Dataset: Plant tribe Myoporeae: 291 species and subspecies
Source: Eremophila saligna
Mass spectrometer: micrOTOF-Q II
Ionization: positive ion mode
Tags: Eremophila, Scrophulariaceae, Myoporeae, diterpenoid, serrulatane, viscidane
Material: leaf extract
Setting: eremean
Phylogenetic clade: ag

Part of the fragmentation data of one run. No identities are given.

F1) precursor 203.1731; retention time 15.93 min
Intense at m/z 105.071 119.085.
Moderate at m/z 147.117 81.069 91.054 133.101 95.086 93.073 79.053 161.128 109.100 67.054 107.087 145.101 121.102.
Faint at m/z 117.069 148.123 69.071 175.146 132.091 106.076 135.115 120.089 123.116 65.041 134.109 104.073 68.058 135.155.

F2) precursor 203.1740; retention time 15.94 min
Intense at m/z 105.070.
Moderate at m/z 147.117 119.084 91.053 81.070 133.102 93.070 79.054 95.085 109.103 67.053 69.071 161.134 107.087.
Faint at m/z 145.099 106.075 131.084 77.036 148.127 203.175 92.055 121.102 134.105 175.147 108.090 160.127 123.120 82.075 120.091 162.134 117.065 118.074 122.108 188.167 132.088 173.142.

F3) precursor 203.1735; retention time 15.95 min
Intense at m/z 105.070 147.117 119.085 91.055.
Moderate at m/z 133.101 95.085 81.071 93.069 67.055 145.100 109.105 121.103 148.119 106.072 131.086 161.136.
Faint at m/z 69.072 107.086 79.056 117.071 135.115 173.139 160.129 159.121 65.039 77.039 175.147 94.069 162.130 146.108 108.098 120.091 118.076 123.123 134.110 103.051.

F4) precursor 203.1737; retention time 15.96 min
Intense at m/z 105.070 119.086 147.117 91.055.
Moderate at m/z 133.102 95.085 79.054 81.070 67.055 109.102 107.086 93.070 69.069 121.102 131.083 145.101 148.121.
Faint at m/z 161.135 106.076 117.069 134.100 120.088 77.040 159.118 160.127 175.153 188.159 103.054 173.132 132.096 108.097 146.108 118.079 162.137 92.065 135.117.

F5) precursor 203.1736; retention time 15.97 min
Intense at m/z 105.070 147.117 91.055.
Moderate at m/z 119.086 133.102 81.070 79.054 67.055 95.088 145.101 93.071 107.085 161.132 121.102 109.102 106.075 69.070.
Faint at m/z 131.084 175.147 77.038 160.126 83.084 117.069 148.123 159.115 120.090 65.037 94.075 96.089 92.055 134.104 109.145 82.076 135.117 118.073 188.155.

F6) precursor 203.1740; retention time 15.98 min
Intense at m/z 105.070 119.086 147.118.
Moderate at m/z 91.055 133.101 95.085 121.102 81.070 67.055 109.103 161.129 79.053 93.070 107.086 69.070.
Faint at m/z 145.101 120.088 131.085 148.120 106.078 77.039 203.178 92.056 159.114 135.119 160.122 146.108 117.070 94.075 162.138 175.148 96.088 83.083 118.081 65.039 174.144.

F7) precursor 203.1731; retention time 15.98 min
Intense at m/z 105.070 147.118 119.086 91.054.
Moderate at m/z 133.101 95.085 109.102 67.056 107.086 81.071 79.054 93.071 145.100 121.102 161.132 148.121.
Faint at m/z 106.071 131.084 159.116 69.070 117.069 175.147 120.091 160.122 123.114 134.103 77.042 146.109 135.118 162.132 92.060 83.083 80.055 132.090 173.135 110.103.

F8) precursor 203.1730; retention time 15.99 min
Intense at m/z 105.070 119.086 147.118.
Moderate at m/z 91.054 133.101 95.085 81.071 109.102 93.069 67.053 79.053 161.133 107.085 121.102 69.070 145.101.
Faint at m/z 148.121 106.073 117.070 131.086 135.116 92.060 123.115 77.039 65.037 175.148 160.122 134.105 83.088 132.092 120.090 80.060 96.087 159.118 110.106 173.130.

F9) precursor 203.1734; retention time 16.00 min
Intense at m/z 105.070 119.085 147.116.
Moderate at m/z 91.054 133.100 67.054 95.086 81.070 79.053 109.102 161.131 93.071 107.085 121.101 69.071 148.121.
Faint at m/z 145.101 77.039 159.113 117.071 175.147 106.073 131.087 123.115 92.060 118.076 135.119 160.129 103.052 115.053 132.095 120.088 134.104 94.078 96.086 122.106.

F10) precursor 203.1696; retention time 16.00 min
Intense at m/z 105.069 147.116 91.054 119.084.
Moderate at m/z 133.101 95.087 109.102 81.072 67.054 161.130 107.085 79.054 93.072 106.073 121.101 160.120 145.103.
Faint at m/z 148.123 69.071 117.070 77.038 175.143 159.117 135.116 92.057 120.090 131.094 134.111 96.088 132.099 83.083 96.107 110.103 173.165 107.128.

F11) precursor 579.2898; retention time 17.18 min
Intense at m/z 261.222 353.266.
Moderate at m/z 354.275 335.250 262.224 149.126 243.221.
Faint at m/z 109.100 173.138 205.156 95.086 243.182 131.091 123.123 127.044 81.068 471.203.

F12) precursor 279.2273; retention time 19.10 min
Intense at m/z 81.069 95.086 67.055.
Moderate at m/z 133.064 109.103 123.115 105.069 107.087 79.055 69.069 71.056 135.080 147.078 97.028.
Faint at m/z 131.085 121.104 199.113 82.074 96.096 119.081 91.056 81.032 145.095 168.095 123.084 97.102 146.073 139.070 137.057 148.089 93.071 167.094 181.152 227.108 158.078 134.071.

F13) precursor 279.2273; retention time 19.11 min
Intense at m/z 81.069 67.054 95.085.
Moderate at m/z 109.101 123.115 147.076 93.069 79.053 133.065 107.086.
Faint at m/z 121.101 96.091 117.074 135.118 81.029 119.086 91.051 82.073 146.074 137.058 135.082 177.090 69.069 83.086 199.118 65.037 133.101 137.135 147.119 105.069 70.071 131.081 173.127 109.060 148.084 97.064.

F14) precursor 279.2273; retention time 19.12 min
Intense at m/z 81.070 95.087 67.054.
Moderate at m/z 109.102 93.068 133.063 147.082 123.120 96.087.
Faint at m/z 79.056 110.101 69.071 105.072 121.100 159.093 227.111 137.063 135.080 97.065 119.086 135.106 107.085 148.089 111.081 171.083 199.114 97.025 117.073 143.102 105.038 91.056 166.106 81.032 145.106 245.120 80.057.

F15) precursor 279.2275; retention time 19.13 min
Intense at m/z 95.086 81.070 67.055.
Moderate at m/z 109.104 123.118 79.052 147.086 133.065 93.070 147.122 91.055 69.069.
Faint at m/z 107.086 81.035 137.132 105.069 119.086 117.068 227.099 135.119 163.145 133.100 96.089 123.082 148.085 151.078 172.108 146.075 82.084 159.117 122.108 171.116 83.085 105.031 136.124 121.108.

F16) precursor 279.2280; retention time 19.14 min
Intense at m/z 81.070 67.054 95.086.
Moderate at m/z 109.101 123.117 133.064 107.086.
Faint at m/z 79.054 147.087 69.068 81.031 82.076 96.090 65.040 97.103 83.084 93.067 151.074 137.130 121.102 135.115 105.068 137.055 133.102 95.047 131.091 199.109 77.040 145.103 129.065 97.029 143.082 151.151 119.087 91.053 279.227.

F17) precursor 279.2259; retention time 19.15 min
Intense at m/z 81.069 95.086 67.055.
Moderate at m/z 109.102 123.118 79.055 133.064 147.081 107.089 105.070.
Faint at m/z 93.069 119.084 81.032 135.114 91.059 161.134 96.100 82.071 69.071 68.058 137.079 134.070 146.071 109.067 199.112 210.107 103.051 99.080 159.112 121.101 137.130 135.074 95.047 71.049 131.086 129.066.

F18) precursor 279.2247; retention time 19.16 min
Intense at m/z 81.070 67.054 95.086.
Moderate at m/z 109.102 147.081 133.069 93.072 137.058.
Faint at m/z 105.072 123.123 69.069 119.085 137.139 91.055 107.087 129.070 81.031 183.118 79.055 133.102 209.093 68.056 131.083 135.082 137.094 181.100 117.067 94.102 110.102 171.114 185.066 97.028 227.104 95.051 137.182 148.088.

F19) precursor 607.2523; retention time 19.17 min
Intense at m/z 607.251 261.223 195.102.
Moderate at m/z 177.088 277.116 196.108.
Faint at m/z 85.061 243.209 149.137 249.114 277.220 579.262 71.043 259.094 244.215 165.125 259.198 253.117 537.314 241.209 473.194 262.225 241.082.

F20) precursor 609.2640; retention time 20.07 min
Intense at m/z 195.102 295.110 277.113 335.262.
Moderate at m/z 591.262 520.151.

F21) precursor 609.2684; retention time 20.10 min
Intense at m/z 609.270.
Faint at m/z 195.099 591.259 263.235 592.257 277.117 577.238 591.357 264.247 313.115 137.140 478.225 196.133 297.152 511.361 559.234.

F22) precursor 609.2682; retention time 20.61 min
Intense at m/z 609.273.
Moderate at m/z 591.264.
Faint at m/z 592.286 509.380.

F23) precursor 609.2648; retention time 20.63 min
Intense at m/z 609.274.
Moderate at m/z 591.258.
Faint at m/z 592.259 550.277 593.290 493.296 367.656 235.219 559.250 531.386.

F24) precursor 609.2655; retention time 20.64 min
Intense at m/z 609.274.
Moderate at m/z 591.266.
Faint at m/z 592.262 531.232 577.215 195.109 74.070 593.304 454.444 357.972 598.219 533.316 331.162 549.251.

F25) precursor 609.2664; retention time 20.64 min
Intense at m/z 609.270.
Moderate at m/z 591.258.
Faint at m/z 592.267 531.246 549.247 593.249 134.108 558.475 532.244 505.732 559.211.

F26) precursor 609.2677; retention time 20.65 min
Intense at m/z 609.272.
Moderate at m/z 591.259.
Faint at m/z 592.286 531.249 559.258 577.272 549.238 583.520 593.243 195.098 577.227.

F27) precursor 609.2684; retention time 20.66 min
Intense at m/z 609.272.
Moderate at m/z 591.259.
Faint at m/z 592.258 531.243 593.266 560.244 577.236 550.277 559.233 219.095 353.111 497.305 548.311 584.228 195.103.

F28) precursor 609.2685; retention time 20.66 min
Intense at m/z 609.271.
Moderate at m/z 591.256.
Faint at m/z 592.263 531.240 559.245 593.265 591.455 395.129 560.249 577.243 549.251 519.233 308.208 550.257 474.321 577.208 478.786 318.305 477.229 548.269.

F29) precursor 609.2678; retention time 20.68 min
Intense at m/z 609.271.
Moderate at m/z 591.261.
Faint at m/z 592.263 559.232 531.239 593.273 550.262 577.257 485.230.

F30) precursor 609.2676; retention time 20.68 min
Intense at m/z 609.270.
Moderate at m/z 591.259.
Faint at m/z 592.263 531.243 559.245 593.287 549.241 550.256 577.280 560.230.

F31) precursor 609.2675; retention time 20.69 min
Intense at m/z 609.272.
Moderate at m/z 591.258.
Faint at m/z 592.258 531.235 559.238 503.254 532.293 593.295 195.102 593.264 549.247 549.351 551.256 577.247 560.237.

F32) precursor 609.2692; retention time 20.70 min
Intense at m/z 609.270.
Moderate at m/z 591.259.
Faint at m/z 592.268 531.240 549.243 577.249 559.225 593.270 532.224 486.216 577.348 531.333.

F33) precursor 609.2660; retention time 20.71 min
Intense at m/z 609.271.
Moderate at m/z 591.257.
Faint at m/z 592.264 593.269 531.248 559.286 549.237 550.262 559.229 533.245 578.242 488.243 532.247.

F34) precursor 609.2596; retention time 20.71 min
Intense at m/z 591.261.
Moderate at m/z 592.271 531.238 559.225.
Faint at m/z 477.212 532.239 560.234 593.255 549.263 577.258 541.276 495.274 551.265.

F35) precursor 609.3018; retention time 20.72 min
Intense at m/z 591.262.
Moderate at m/z 592.279 531.240 559.235.
Faint at m/z 577.276 549.242 97.044 589.682 560.246 591.462 526.814 593.295 548.234 478.269.

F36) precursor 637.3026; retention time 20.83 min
Intense at m/z 637.309 581.241.
Moderate at m/z 582.247.
Faint at m/z 525.183 583.226 393.129 583.314 393.085 394.097 337.022.

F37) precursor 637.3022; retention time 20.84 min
Intense at m/z 637.309 581.245.
Moderate at m/z 582.250 525.175.
Faint at m/z 526.183 583.237 450.551 583.296 393.079.

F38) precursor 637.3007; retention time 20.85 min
Intense at m/z 637.307 581.246.
Moderate at m/z 582.239 582.317 525.175.
Faint at m/z 583.239 393.075 295.126.

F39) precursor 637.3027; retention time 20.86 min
Intense at m/z 637.307 581.238.
Moderate at m/z 582.242.
Faint at m/z 525.180 583.254 581.378 629.801 337.021 583.327.

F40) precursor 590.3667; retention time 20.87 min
Intense at m/z 195.104.
Moderate at m/z 177.090 261.220 85.066 277.111 555.333 295.120 259.093 159.080.
Faint at m/z 555.408 262.225 313.124 183.066 131.086 262.259 81.070 243.208 249.124 178.097 196.114 265.108 242.192 241.095 329.153 556.327 233.222.
